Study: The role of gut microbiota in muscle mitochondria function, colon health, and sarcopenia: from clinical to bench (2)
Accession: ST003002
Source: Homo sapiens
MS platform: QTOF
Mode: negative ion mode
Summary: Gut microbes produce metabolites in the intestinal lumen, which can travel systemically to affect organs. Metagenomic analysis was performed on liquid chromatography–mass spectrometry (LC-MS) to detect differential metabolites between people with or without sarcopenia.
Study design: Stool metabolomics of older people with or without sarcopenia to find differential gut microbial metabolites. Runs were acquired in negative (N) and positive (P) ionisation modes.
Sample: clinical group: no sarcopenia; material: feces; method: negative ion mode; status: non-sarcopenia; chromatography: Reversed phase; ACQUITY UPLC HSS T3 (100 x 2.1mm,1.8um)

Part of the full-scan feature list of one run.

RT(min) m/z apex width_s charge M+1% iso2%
4.55 217.850 3.8e2 29 - - -
4.56 321.110 1.4e3 3 - - -
4.56 255.087 1.1e3 3 - - -
4.56 209.949 9.2e2 11 - - -
4.56 223.841 7.5e2 11 - - -
4.56 141.017 6.9e2 11 - - -
4.56 293.103 5.3e2 3 - - -
4.56 257.009 5.0e2 8 - - -
4.56 170.885 4.2e2 8 - - -
4.57 416.196 7.3e2 4 - - -
4.57 285.999 5.6e2 4 - - -
4.57 485.219 4.7e2 4 - - -
4.58 347.161 7.6e2 5 - - -
4.58 283.967 5.4e2 11 - - -
4.58 256.821 4.0e2 11 - - -
4.58 201.025 3.5e2 8 - - -
4.58 258.819 3.0e2 8 - - -
4.59 451.305 8.3e2 3 - - -
4.59 461.184 5.3e2 5 - - -
4.59 415.178 2.6e2 2 - - -
4.60 383.153 7.3e2 5 - - -
4.60 135.046 5.3e2 3 - - -
4.60 201.113 3.9e2 29 - - -
4.60 166.866 3.5e2 3 - - -
4.60 315.135 2.9e2 3 - - -
4.60 353.126 1.2e3 3 - - -
4.60 271.191 1.2e3 3 - - -
4.60 217.048 6.6e2 3 - - -
4.60 229.144 5.8e2 78 - - -
4.60 220.021 5.1e2 2 - - -
4.60 295.886 4.5e2 3 - - -
4.60 297.882 4.3e2 2 - - -
4.60 955.968 4.0e2 61 - - -
4.60 525.152 2.8e2 2 - - -
4.61 415.117 7.8e2 3 - - -
4.61 538.120 6.4e2 6 - - -
4.61 293.034 5.4e2 3 - - -
4.61 355.140 4.6e2 8 - - -
4.61 133.066 4.1e2 2 - - -
4.62 339.180 8.8e2 3 - - -
4.63 330.115 1.2e3 3 - - -
4.63 183.140 1.2e3 3 - - -
4.63 346.081 1.1e3 3 - - -
4.63 365.087 8.2e2 3 - - -
4.63 227.129 7.7e2 6 - - -
4.63 381.054 5.7e2 3 - - -
4.63 193.081 5.3e2 2 - - -
4.63 513.266 4.5e2 2 - - -
4.63 718.344 3.0e2 3 - - -
4.63 388.045 2.9e2 2 - - -
4.64 407.977 9.4e2 3 - - -
4.64 405.980 8.4e2 3 - - -
4.64 359.131 7.6e2 3 - - -
4.64 343.108 6.2e2 3 - - -
4.64 373.998 4.4e2 2 - - -
4.64 332.032 4.3e2 2 - - -
4.64 127.113 3.4e2 2 - - -
4.64 363.940 2.9e2 3 - - -
4.64 153.092 6.8e2 3 - - -
4.64 197.082 5.0e2 3 - - -
4.64 429.194 4.5e2 5 - - -
4.64 503.230 3.6e2 2 - - -
4.65 551.111 9.0e2 6 - - -
4.65 553.108 4.4e2 4 - - -
4.66 615.982 5.3e2 2 - - -
4.66 613.983 5.1e2 2 - - -
4.66 193.816 4.6e2 19 - - -
4.66 431.209 4.1e2 3 - - -
4.66 1036.991 3.5e2 22 - - -
4.66 198.907 3.2e2 2 - - -
4.66 567.136 2.8e2 2 - - -
4.67 130.066 5.1e2 2 - - -
4.67 187.861 3.4e2 4 - - -
4.68 220.845 3.6e2 3 - - -
4.68 461.187 2.4e2 5 - - -
4.69 257.166 7.9e2 8 - - -
4.69 486.250 5.3e2 2 - - -
4.69 253.108 5.2e2 2 - - -
4.70 382.159 4.8e2 5 - - -
4.70 395.267 4.5e2 4 - - -
4.71 382.068 7.2e2 3 - - -
4.71 443.959 4.1e2 5 - - -
4.71 710.253 3.7e2 4 - - -
4.71 407.981 3.7e2 4 - - -
4.72 239.129 1.5e3 5 - - -
4.72 675.280 5.8e2 8 - - -
4.72 509.084 5.4e2 2 - - -
4.72 200.129 4.7e2 3 - - -
4.72 255.124 4.5e2 6 - - -
4.72 287.149 3.7e2 3 - - -
4.72 199.133 3.6e2 3 - - -
4.73 511.254 1.9e3 3 1 22 -
4.73 574.249 7.1e2 3 - - -
4.73 367.987 6.5e2 4 - - -
4.73 500.296 5.5e2 3 - - -
4.73 334.143 4.3e2 5 - - -
4.73 406.207 4.0e2 5 - - -
4.73 382.197 3.8e2 2 - - -
4.73 299.112 3.8e2 3 - - -
4.73 450.295 2.7e2 3 - - -
4.74 623.306 9.4e2 5 - - -
4.74 709.250 8.3e2 9 - - -
4.74 605.297 5.4e2 5 - - -
4.74 225.113 4.6e2 2 - - -
4.74 689.226 2.7e2 3 - - -
4.74 545.311 1.7e3 5 1 36 -
4.74 353.126 9.9e2 4 - - -
4.74 611.283 9.8e2 8 1 32 -
4.74 690.245 9.6e2 6 1 38 -
4.74 647.259 6.6e2 9 1 45 54
4.74 333.144 5.7e2 5 - - -
4.74 415.117 5.7e2 2 - - -
4.74 732.207 4.7e2 4 - - -
4.75 674.277 1.6e3 8 - - -
4.75 527.110 1.3e3 4 - - -
4.75 355.124 4.8e2 2 - - -
4.75 385.221 3.5e2 5 - - -
4.75 655.304 2.4e2 3 - - -
4.76 488.238 4.1e2 2 - - -
4.76 271.155 3.9e2 8 - - -
4.77 155.107 1.3e3 4 - - -
4.77 509.239 3.4e2 2 - - -
4.78 483.153 4.4e2 2 - - -
4.79 268.953 2.8e2 6 - - -
4.79 551.111 1.1e3 3 - - -
4.79 468.093 1.0e3 3 - - -
4.79 1043.451 1.0e3 3 1 61 59
4.79 246.075 5.9e2 39 - - -
4.79 122.894 3.2e2 6 - - -
4.80 567.136 1.1e3 3 1 35 41
4.80 553.107 5.3e2 2 - - -
4.80 615.981 3.4e2 2 - - -
4.80 620.314 2.6e2 5 - - -
4.81 498.130 3.3e2 2 - - -
4.82 469.119 4.3e2 4 - - -
4.83 619.311 8.5e2 9 - - -
4.83 211.000 4.3e2 25 - - -
4.83 113.989 3.6e2 29 - - -
4.83 461.185 3.3e2 2 - - -
4.83 350.051 3.3e2 2 - - -
4.83 170.884 2.9e2 5 - - -
4.84 529.126 1.1e3 3 - - -
4.84 467.123 9.4e2 4 - - -
4.84 482.178 8.9e2 3 - - -
4.84 224.827 4.0e2 13 - - -
4.84 173.013 3.0e2 4 - - -
4.84 258.819 2.8e2 5 - - -
4.84 287.056 1.4e3 6 - - -
4.84 443.256 1.1e3 3 - - -
4.84 345.227 7.4e2 6 - - -
4.84 470.274 7.2e2 3 - - -
4.84 423.274 4.6e2 3 - - -
4.84 243.898 3.9e2 6 - - -
4.84 333.182 3.7e2 3 - - -
4.85 165.070 7.7e2 3 - - -
4.85 349.084 6.8e2 4 - - -
4.85 201.888 3.2e2 4 - - -
4.85 127.871 3.2e2 4 - - -
4.86 313.108 1.5e3 5 - - -
4.86 448.281 4.6e2 2 - - -
4.86 217.850 3.2e2 10 - - -
4.86 358.093 3.1e2 3 - - -
4.86 571.250 2.6e2 4 - - -
4.87 500.296 4.2e2 3 - - -
4.87 201.025 3.7e2 13 - - -
4.87 473.948 2.6e2 4 - - -
4.87 437.973 2.4e2 3 - - -
4.87 385.221 2.4e2 3 - - -
4.88 405.166 8.5e2 3 - - -
4.88 166.865 3.2e2 6 - - -
4.88 415.178 2.8e2 3 - - -
4.88 411.237 2.5e2 6 - - -
4.89 209.949 1.0e3 8 - - -
4.89 473.109 8.4e2 3 - - -
4.89 459.169 7.1e2 7 - - -
4.89 467.204 4.3e2 5 - - -
4.89 177.845 3.7e2 7 - - -
4.89 220.846 3.6e2 9 - - -
4.89 119.037 3.4e2 4 - - -
4.89 281.103 7.2e2 3 - - -
4.89 429.194 6.9e2 5 - - -
4.89 387.108 4.8e2 2 - - -
4.89 383.152 4.2e2 8 - - -
4.89 421.118 3.8e2 2 - - -
4.89 468.211 3.3e2 3 - - -
4.89 158.847 3.1e2 5 - - -
4.90 138.019 1.1e3 16 - - -
4.90 484.207 8.8e2 5 - - -
4.90 229.081 8.5e2 3 - - -
4.90 113.097 7.0e2 32 - - -
4.90 413.164 5.6e2 10 - - -
4.90 502.217 4.3e2 4 - - -
4.90 113.989 3.7e2 3 - - -
4.90 197.903 3.3e2 8 - - -
4.90 198.907 3.1e2 7 - - -
4.91 179.841 3.2e2 4 - - -
4.92 301.144 4.3e2 3 - - -
4.93 599.987 1.4e3 3 1 26 43
4.93 255.150 7.4e2 3 - - -
4.93 173.013 5.5e2 21 - - -
